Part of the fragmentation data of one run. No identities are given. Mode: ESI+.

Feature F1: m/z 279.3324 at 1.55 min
149.0833:100 219.1403:89 205.1254:52 201.1055:14 223.1221:3 215.1169:2

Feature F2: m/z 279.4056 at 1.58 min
149.0825:100 219.1327:84 205.1483:42 201.0676:16 223.1518:4 121.1480:4 191.1480:3

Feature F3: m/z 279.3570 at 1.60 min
149.1057:100 219.1542:62 205.1246:43 201.0869:6 237.9919:4 163.2067:3 191.1050:3

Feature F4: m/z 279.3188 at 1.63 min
149.1283:100 219.1302:59 205.1117:33 201.1335:13 223.2731:3 221.1171:2 191.1380:2

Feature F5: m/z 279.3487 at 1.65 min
149.1234:100 219.1406:77 205.1431:59 201.0965:8 238.0537:3 191.1503:3 167.1649:3 183.1482:2 163.1792:2

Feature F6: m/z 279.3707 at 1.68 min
149.1291:100 219.1417:75 205.1532:40 201.0899:7 223.0235:4 238.0858:4 261.2731:2

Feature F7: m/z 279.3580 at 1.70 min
149.1192:100 219.1234:70 205.1302:41 201.1336:12 191.2107:3 187.2106:3 223.0865:3 221.2421:3 165.1481:3 184.1167:2

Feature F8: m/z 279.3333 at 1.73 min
149.1359:100 219.1143:37 205.0996:31 223.0952:11 201.1478:5 191.1562:4 215.1638:2

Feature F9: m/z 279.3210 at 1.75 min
149.1157:100 219.1170:80 205.1257:46 201.1248:16 223.1417:8

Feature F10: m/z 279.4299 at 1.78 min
149.1141:100 219.1321:92 205.1216:46 201.1150:8 191.1921:4 223.1014:3 220.1757:3

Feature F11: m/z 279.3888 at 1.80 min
149.1138:100 219.1281:55 205.1362:50 201.1299:12 167.1430:4 191.1315:3 223.0859:3

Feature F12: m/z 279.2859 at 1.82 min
149.1361:100 219.1328:69 205.1381:46 201.1204:6 191.1363:4 223.2420:3 261.3043:2 256.0232:2

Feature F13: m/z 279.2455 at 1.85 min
149.1061:100 219.1360:75 205.1383:48 204.8651:13 201.1361:8 191.1187:5 215.2662:5 223.2105:3 232.9917:2 237.1483:2

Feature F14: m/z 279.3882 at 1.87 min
149.1065:100 219.1377:77 205.1455:45 201.1007:4 237.1481:4 261.1796:3 191.2417:2

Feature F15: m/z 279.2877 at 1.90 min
149.1399:100 219.1420:59 205.1619:45 201.1400:23 180.1482:5 223.1565:4 191.0815:2 233.0862:2 167.2108:2

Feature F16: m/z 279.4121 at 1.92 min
149.1217:100 219.1149:50 205.1865:48 204.7740:10 201.1616:5 223.1772:5 191.0756:4 187.1483:2

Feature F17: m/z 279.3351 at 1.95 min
149.0840:100 219.0937:62 205.0592:29 201.2362:9 222.7763:8 223.1491:7 190.9338:6 167.2109:2 205.2485:2 261.1484:2 121.0852:2

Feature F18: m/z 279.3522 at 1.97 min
149.1192:100 219.1376:53 205.1434:51 201.0963:11 191.1297:4 221.1174:3 167.1483:3 220.0889:2 190.7733:2

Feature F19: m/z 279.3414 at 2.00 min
219.1136:100 149.0952:87 205.1379:42 201.1430:19 204.8648:9 261.0858:4 237.8984:3 167.0236:3 182.9291:2

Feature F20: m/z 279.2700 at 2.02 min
149.1306:100 219.1515:88 205.0780:44 201.0929:21 191.1466:8 243.2575:5 237.9918:5 173.1481:4 167.0858:3 223.1168:3 119.1480:3 232.9295:3 221.1792:3

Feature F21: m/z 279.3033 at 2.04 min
219.1376:100 149.0975:94 205.1193:53 201.0822:12 260.2003:6 223.1373:4 270.2109:2

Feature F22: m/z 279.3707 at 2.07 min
149.1023:100 219.1530:46 205.1393:40 223.1392:7 201.1734:7 191.1973:4 261.2406:2

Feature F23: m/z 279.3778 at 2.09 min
149.1236:100 219.1156:70 205.1015:55 223.0822:7 243.1929:6 215.2107:3 238.0546:2

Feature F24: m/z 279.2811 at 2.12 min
149.1354:100 219.1008:44 205.0928:31 201.1125:11 251.8983:5 223.2161:3 203.8669:2 167.1231:2

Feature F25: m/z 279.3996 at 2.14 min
149.0927:100 219.0902:55 205.1520:33 223.2063:4 193.2106:3 201.1238:2

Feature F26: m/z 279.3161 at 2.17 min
219.1450:100 149.1200:98 205.1704:49 223.2095:11 201.0957:10 203.8380:4

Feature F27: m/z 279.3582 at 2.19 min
149.1204:100 219.1077:55 205.1594:46 201.0803:12 191.0899:6 223.2469:2 251.2999:2 243.2419:2

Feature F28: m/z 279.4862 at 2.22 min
149.1152:100 219.1301:82 205.1606:29 223.1774:5 191.0974:5 201.1066:4 255.8670:3

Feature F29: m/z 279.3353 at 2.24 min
149.1413:100 205.1261:57 219.1306:48 223.1649:8 201.1175:4 204.1207:3 237.0545:2 173.1483:2

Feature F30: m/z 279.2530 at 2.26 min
149.1057:100 219.1479:57 205.1265:36 201.0361:5 243.0923:3

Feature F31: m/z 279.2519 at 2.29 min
149.0997:100 219.1211:51 205.1724:37 201.1327:7 204.2449:4 190.8714:3 237.8383:3 173.1483:2 167.2059:2 223.1941:2

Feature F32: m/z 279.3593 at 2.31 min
149.0939:100 219.1229:58 205.0959:49 201.1240:10 191.2006:4 251.2732:3 169.2106:3

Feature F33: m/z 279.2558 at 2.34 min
149.1165:100 219.1253:53 205.1122:43 201.1167:17 167.1498:3 223.1599:3

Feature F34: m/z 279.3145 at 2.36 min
149.1077:100 219.1220:41 205.1044:35 223.0272:4 201.0504:3 233.2732:2

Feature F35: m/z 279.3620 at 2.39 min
149.1659:100 219.1232:59 205.1346:42 201.1643:7 251.1798:2

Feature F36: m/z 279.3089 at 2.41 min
149.1609:100 219.1351:52 205.1640:31 201.1773:8 223.1817:7 191.0748:5 243.0856:5 261.2100:3 233.0230:2

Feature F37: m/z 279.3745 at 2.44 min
149.1323:100 219.1279:80 205.1372:51 201.1346:10 243.3046:5 159.1171:3 204.1500:3 167.0856:2 247.1484:2

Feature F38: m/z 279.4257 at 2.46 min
149.1333:100 219.1246:83 205.1240:64 204.8241:12 201.1445:9 223.1635:8 237.9300:2

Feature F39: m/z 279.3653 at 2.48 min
149.1263:100 219.1095:75 205.0980:36 201.1221:11 261.1753:4 173.1331:3 256.0232:3 191.0874:2

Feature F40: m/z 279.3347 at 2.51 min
149.0852:100 219.1342:85 205.1160:64 201.1249:18 223.1610:3

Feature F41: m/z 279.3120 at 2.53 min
149.1139:100 219.1026:49 205.1132:48 201.1644:12 261.1174:4 226.0855:2 223.0835:2 222.2420:2

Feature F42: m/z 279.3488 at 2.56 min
149.1165:100 219.1149:68 205.1441:34 201.0701:12 223.2478:6 167.1171:4 255.9917:2

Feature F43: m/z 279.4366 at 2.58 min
149.1306:100 205.0974:48 219.1108:46 201.1247:13 215.1878:11 261.2480:7 207.1795:3 251.1481:2

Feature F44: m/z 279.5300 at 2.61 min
149.0972:100 219.1246:98 205.1348:60 201.1152:11 223.1405:8 191.0736:6 150.0545:4 173.1889:2

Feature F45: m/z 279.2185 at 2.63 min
149.0854:100 219.1378:66 205.0994:39 201.1212:21 167.0665:2

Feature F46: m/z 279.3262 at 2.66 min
149.1108:100 219.1415:48 205.1526:37 201.1513:13 204.8428:4 223.1905:3 215.1860:3 243.2731:2

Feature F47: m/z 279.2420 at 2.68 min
149.1506:100 219.1516:65 205.1287:58 201.1792:9 159.0546:3 261.0860:3

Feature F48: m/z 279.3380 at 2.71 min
149.1204:100 219.1096:74 205.1711:52 201.1373:25 219.8994:6 191.0620:2 243.1167:2

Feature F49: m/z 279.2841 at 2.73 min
149.1143:100 219.1058:53 205.1237:43 201.1223:12 237.1795:5 243.1795:3

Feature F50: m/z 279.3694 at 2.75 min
149.1286:100 219.0898:84 205.1814:28 191.1799:5 167.1794:4 223.2102:3 201.0836:2 261.1481:2

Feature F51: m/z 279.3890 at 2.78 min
149.0837:100 219.1160:65 205.1371:30 223.1543:11 204.8508:10 201.0959:10 204.2402:6 261.2732:5 187.2108:4

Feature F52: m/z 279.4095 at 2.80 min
219.1097:100 149.1118:97 205.1538:64 204.8686:13 201.0620:12 249.2420:4 215.1478:3 223.1806:2

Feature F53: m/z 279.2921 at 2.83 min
149.1561:100 219.1215:72 205.1613:56 201.1144:19 223.1635:6 167.1400:4 225.1169:3 251.0235:3 173.0233:2

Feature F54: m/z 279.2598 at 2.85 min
149.1172:100 219.1239:45 205.1497:35 201.1250:6 203.8948:3 183.2108:3 223.1088:2

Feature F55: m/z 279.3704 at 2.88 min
219.1118:100 149.1053:88 205.1606:48 201.1020:8 191.1397:4 223.0234:3

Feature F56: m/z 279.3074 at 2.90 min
149.1072:100 219.0735:69 205.0831:49 201.1434:24 223.1157:12 205.2414:10 191.1793:4 163.2105:3 166.9920:3 218.2129:3 195.1795:3

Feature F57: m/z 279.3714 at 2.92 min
149.1213:100 219.1567:66 205.1734:58 201.1078:18 261.1431:4 223.2201:3 237.2105:3 243.2418:3 191.0325:2

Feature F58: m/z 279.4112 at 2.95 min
149.1171:100 219.1408:83 205.1052:27 201.1304:12 233.2065:2

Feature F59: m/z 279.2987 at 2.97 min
149.1097:100 219.1205:97 205.1259:40 201.0928:13 191.2381:5 207.2106:4 167.0858:3 167.9717:2 223.0937:2

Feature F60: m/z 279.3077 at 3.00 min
149.1248:100 219.1312:45 205.1185:39 201.0817:5

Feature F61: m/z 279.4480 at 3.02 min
149.1344:100 219.1456:68 205.0874:48 204.7807:10 167.1482:7 201.1675:6 173.1795:5 191.0233:3 189.2101:3 223.1794:2

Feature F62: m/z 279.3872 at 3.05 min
149.1429:100 219.1558:54 205.1385:44 191.0012:5 262.1790:3

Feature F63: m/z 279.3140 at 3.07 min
149.1239:100 219.1442:55 205.1212:48 201.1152:9 166.9568:4 223.1578:3 237.2111:2 221.2104:2

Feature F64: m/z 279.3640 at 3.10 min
149.0962:100 219.1294:64 205.1446:60 201.2051:8 191.2229:7

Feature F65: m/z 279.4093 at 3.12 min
149.1054:100 205.1274:65 219.1386:65 201.1902:7 223.1195:6 204.0429:5 215.2529:5 238.0233:4 190.9967:3

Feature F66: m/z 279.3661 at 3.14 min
149.1255:100 205.0975:76 219.1504:68 201.0209:13 223.0857:5 167.0437:4 261.2226:4 191.0460:2

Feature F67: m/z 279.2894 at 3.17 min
149.1190:100 219.1162:58 205.1037:28 201.1659:12 223.0424:8 261.1635:6 215.1804:5 221.1171:4 113.1481:4 205.2132:3 191.1967:3 159.1794:3 223.2059:2

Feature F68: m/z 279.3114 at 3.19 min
149.1049:100 219.0979:60 205.1042:37 204.7804:8 201.0950:6 223.1694:4 191.2104:3 243.2903:3 167.9301:2

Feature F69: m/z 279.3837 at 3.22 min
149.1328:100 219.1214:81 205.1456:50 201.1288:21 251.2105:3 191.1370:2 236.8983:2 240.2734:2

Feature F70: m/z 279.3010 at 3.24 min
149.1129:100 219.1221:69 205.1415:43 201.1344:12 223.1439:3

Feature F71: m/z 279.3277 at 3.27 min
149.1111:100 219.1517:50 205.1660:33 201.1439:14 256.0861:2

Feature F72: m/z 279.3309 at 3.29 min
149.1061:100 219.0936:64 205.1491:44 201.1978:12 204.1505:5 235.2732:4 237.1483:3 167.0393:2

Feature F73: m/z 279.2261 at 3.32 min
149.1188:100 219.1511:47 205.1301:37 223.1488:8 201.0861:6 173.1483:2

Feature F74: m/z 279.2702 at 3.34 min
149.0995:100 219.1039:71 205.1654:40 201.1509:8 223.0703:7 233.1480:4 167.1963:3 171.1482:3

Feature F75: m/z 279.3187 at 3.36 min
149.1532:100 205.0854:47 219.1312:42 201.1208:7 260.1483:3 261.2108:2

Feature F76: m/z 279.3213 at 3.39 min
149.1120:100 219.1171:79 205.1249:50 201.0998:11 223.1171:9 261.0953:5 255.9853:4 237.0856:3

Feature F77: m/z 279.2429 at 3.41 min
149.1240:100 205.1492:44 219.1202:44 201.0390:9 247.0857:2

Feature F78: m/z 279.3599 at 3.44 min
149.1393:100 219.1256:56 205.1220:51 201.1394:7 187.1222:5 215.2418:4 141.1484:3 223.1113:3 243.2733:3 167.1960:3

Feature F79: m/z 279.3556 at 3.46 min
149.1261:100 219.1369:63 205.1283:35 201.1297:13 250.3044:4 167.2108:3 223.0233:3 153.1794:2

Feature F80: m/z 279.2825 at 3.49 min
149.1326:100 219.1261:64 205.1357:51 201.1122:15 243.2057:4 223.1918:3

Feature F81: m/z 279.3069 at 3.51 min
149.1300:100 205.1304:64 219.1346:51 201.1613:7 191.1208:5 218.7671:4 204.1684:3 171.7905:3 261.2108:2 235.0859:2

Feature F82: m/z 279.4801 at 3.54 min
219.1416:100 149.1219:77 205.1472:63 201.1405:20 167.0546:4 220.0237:3 150.1144:3 191.2109:3 169.0542:3

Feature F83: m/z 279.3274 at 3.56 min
149.1245:100 219.1413:68 205.1106:42 201.1341:7 249.0234:4 243.1485:3 223.0948:3

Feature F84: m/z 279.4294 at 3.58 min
149.1020:100 219.1298:86 205.1318:54 201.1067:10 223.1148:3 173.1174:2

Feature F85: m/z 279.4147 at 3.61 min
149.1164:100 219.1090:62 205.1242:36 201.0751:9 215.1774:2 242.9921:2

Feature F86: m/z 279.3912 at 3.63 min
149.1273:100 219.0895:58 205.1570:51 201.0812:10 243.1794:7 167.1371:7 223.1527:6 191.1478:3

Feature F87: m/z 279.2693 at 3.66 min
149.1160:100 219.1050:63 205.1324:50 201.1565:6 167.0781:5 116.0542:3 260.3044:3

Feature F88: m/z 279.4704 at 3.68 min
149.1298:100 205.1012:55 219.1640:47 261.2317:5 201.0419:5 204.0871:4 223.0408:4 191.2408:3 187.0233:3

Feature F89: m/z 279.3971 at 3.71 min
149.1132:100 219.1201:69 205.1501:37 201.0642:10 223.1170:3 204.0232:3 189.2421:3 191.1020:3 215.1174:2

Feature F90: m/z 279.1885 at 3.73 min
149.1382:100 205.1482:54 219.1628:44 201.2239:9 204.7596:3 231.1482:2

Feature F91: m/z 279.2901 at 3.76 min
149.1222:100 219.1131:48 205.1390:28 201.1229:11 223.1534:5 205.2348:4 167.0593:3 255.9917:3

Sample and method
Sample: run type: blank; method: positive mode, ion trap
Dataset: C.lacinia e T. diversifolia
Repository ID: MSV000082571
